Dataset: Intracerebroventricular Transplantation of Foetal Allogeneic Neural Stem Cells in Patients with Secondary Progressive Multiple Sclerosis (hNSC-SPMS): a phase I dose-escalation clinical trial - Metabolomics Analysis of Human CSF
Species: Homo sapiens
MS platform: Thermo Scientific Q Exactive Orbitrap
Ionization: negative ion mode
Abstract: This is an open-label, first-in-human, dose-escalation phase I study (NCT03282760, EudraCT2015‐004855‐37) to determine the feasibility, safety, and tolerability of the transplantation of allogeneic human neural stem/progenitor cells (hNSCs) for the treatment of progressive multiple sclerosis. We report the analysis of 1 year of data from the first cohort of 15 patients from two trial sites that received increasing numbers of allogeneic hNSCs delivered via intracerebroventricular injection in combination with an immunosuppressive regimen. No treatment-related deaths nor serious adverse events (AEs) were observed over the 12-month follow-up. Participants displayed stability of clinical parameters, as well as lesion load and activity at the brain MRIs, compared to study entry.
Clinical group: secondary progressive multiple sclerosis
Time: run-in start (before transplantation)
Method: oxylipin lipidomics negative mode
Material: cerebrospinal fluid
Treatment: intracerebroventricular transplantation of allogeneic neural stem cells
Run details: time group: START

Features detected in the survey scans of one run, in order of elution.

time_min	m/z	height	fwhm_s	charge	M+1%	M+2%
2.28	145.0861	6.8e4	99	-	-	-
2.28	307.8563	4.5e4	70	-	-	-
2.28	172.1053	2.6e4	21	-	-	-
2.28	189.9563	2.4e4	69	-	-	-
2.29	232.9978	4.6e4	148	-	-	-
2.29	174.8284	2.0e4	20	-	-	-
2.30	171.1019	2.6e5	20	-	-	-
2.30	127.0389	3.9e4	5	-	-	-
2.32	350.9947	7.2e4	3	-	-	-
2.32	323.0544	4.2e4	3	-	-	-
2.32	243.0878	2.7e4	4	-	-	-
2.32	474.0088	2.7e4	2	-	-	-
2.32	405.0508	2.5e4	2	-	-	-
2.32	171.9461	2.2e4	88	-	-	-
2.32	378.0260	2.0e4	2	-	-	-
2.32	556.0564	2.0e4	2	-	-	-
2.32	297.0753	3.3e5	3	1	10	38
2.32	385.9636	2.4e5	3	1	16	65
2.32	361.0235	2.0e5	3	1	18	16
2.32	406.0211	1.4e5	3	1	21	-
2.32	395.9922	9.6e4	3	-	-	-
2.32	150.9878	7.0e4	3	-	-	-
2.32	351.1305	7.0e4	2	-	-	-
2.32	423.9374	6.2e4	3	-	-	-
2.32	421.9404	6.0e4	3	-	-	-
2.32	506.0371	5.6e4	3	-	-	-
2.32	576.1161	5.6e4	2	-	-	-
2.32	364.0217	4.9e4	3	-	-	-
2.32	612.0933	4.6e4	2	-	-	-
2.32	404.0419	4.1e4	3	-	-	-
2.32	397.9889	3.8e4	2	-	-	-
2.32	429.0109	3.7e4	2	-	-	-
2.32	341.0649	3.3e4	3	-	-	-
2.32	377.0677	3.3e4	3	-	-	-
2.32	389.9572	3.1e4	3	-	-	-
2.32	480.0582	3.0e4	3	-	-	-
2.32	329.0736	2.9e4	2	-	-	-
2.32	352.9916	2.8e4	2	-	-	-
2.32	351.0684	2.5e4	2	-	-	-
2.32	315.0855	2.5e4	2	-	-	-
2.32	302.0051	2.4e4	2	-	-	-
2.32	452.0451	2.1e4	2	-	-	-
2.33	301.0061	1.1e5	4	-	-	-
2.33	259.0829	3.7e4	6	-	-	-
2.33	303.1455	3.3e4	5	-	-	-
2.33	305.0886	3.1e4	5	-	-	-
2.34	300.0257	6.9e4	3	-	-	-
2.34	301.0236	6.2e4	3	-	-	-
2.34	353.0140	2.8e4	2	-	-	-
2.35	178.9933	2.4e4	63	-	-	-
2.36	154.9953	2.9e4	97	-	-	-
2.36	257.1397	5.5e4	20	-	-	-
2.36	229.0690	2.0e4	14	-	-	-
2.38	229.8741	2.3e4	69	-	-	-
2.38	257.8194	2.2e4	9	-	-	-
2.39	245.1395	9.4e4	4	-	-	-
2.39	411.1582	2.3e5	4	1	24	31
2.40	428.0929	4.0e4	4	-	-	-
2.40	127.0388	3.6e4	4	-	-	-
2.41	510.1195	2.9e4	38	-	-	-
2.41	465.2132	2.6e4	4	-	-	-
2.41	743.1404	2.2e4	74	-	-	-
2.42	291.0161	1.3e5	2	-	-	-
2.42	287.0447	1.1e5	2	-	-	-
2.42	269.2126	1.1e5	150	1	24	-
2.42	223.3767	9.5e4	3	-	-	-
2.42	485.9778	8.5e4	2	-	-	-
2.42	239.9030	6.9e4	70	-	-	-
2.42	242.9435	6.1e4	97	-	-	-
2.42	459.9990	5.9e4	2	-	-	-
2.42	309.0141	5.2e4	2	-	-	-
2.42	331.0709	5.0e4	2	-	-	-
2.42	320.8866	4.5e4	73	-	-	-
2.42	363.9088	4.4e4	3	-	-	-
2.42	233.9466	4.3e4	70	-	-	-
2.42	156.9984	4.1e4	93	-	-	-
2.42	357.9667	4.0e4	2	-	-	-
2.42	232.9757	3.2e4	111	-	-	-
2.42	431.9857	3.1e4	2	-	-	-
2.42	283.0863	3.0e4	1	-	-	-
2.42	435.9445	2.7e4	1	-	-	-
2.42	425.9158	2.7e4	3	-	-	-
2.42	333.9324	2.2e4	2	-	-	-
2.42	173.0448	2.2e4	9	-	-	-
2.42	340.9639	3.2e5	2	1	16	11
2.42	385.9618	2.4e5	2	1	20	-
2.42	242.0377	2.2e5	2	1	12	-
2.42	226.0065	2.0e5	2	-	-	-
2.42	235.9444	1.6e5	56	-	-	-
2.42	243.0357	1.6e5	2	-	-	-
2.42	357.0081	1.6e5	3	1	20	-
2.42	277.0158	1.6e5	2	-	-	-
2.42	227.0042	1.4e5	3	-	-	-
2.42	508.1224	1.2e5	99	-	-	-
2.42	330.9354	1.1e5	3	-	-	-
2.42	383.9824	1.1e5	3	1	25	-
2.42	331.0090	1.1e5	2	-	-	-
2.42	369.8977	1.1e5	3	-	-	-
2.42	329.9273	9.6e4	3	-	-	-
2.42	279.0128	7.8e4	2	-	-	-
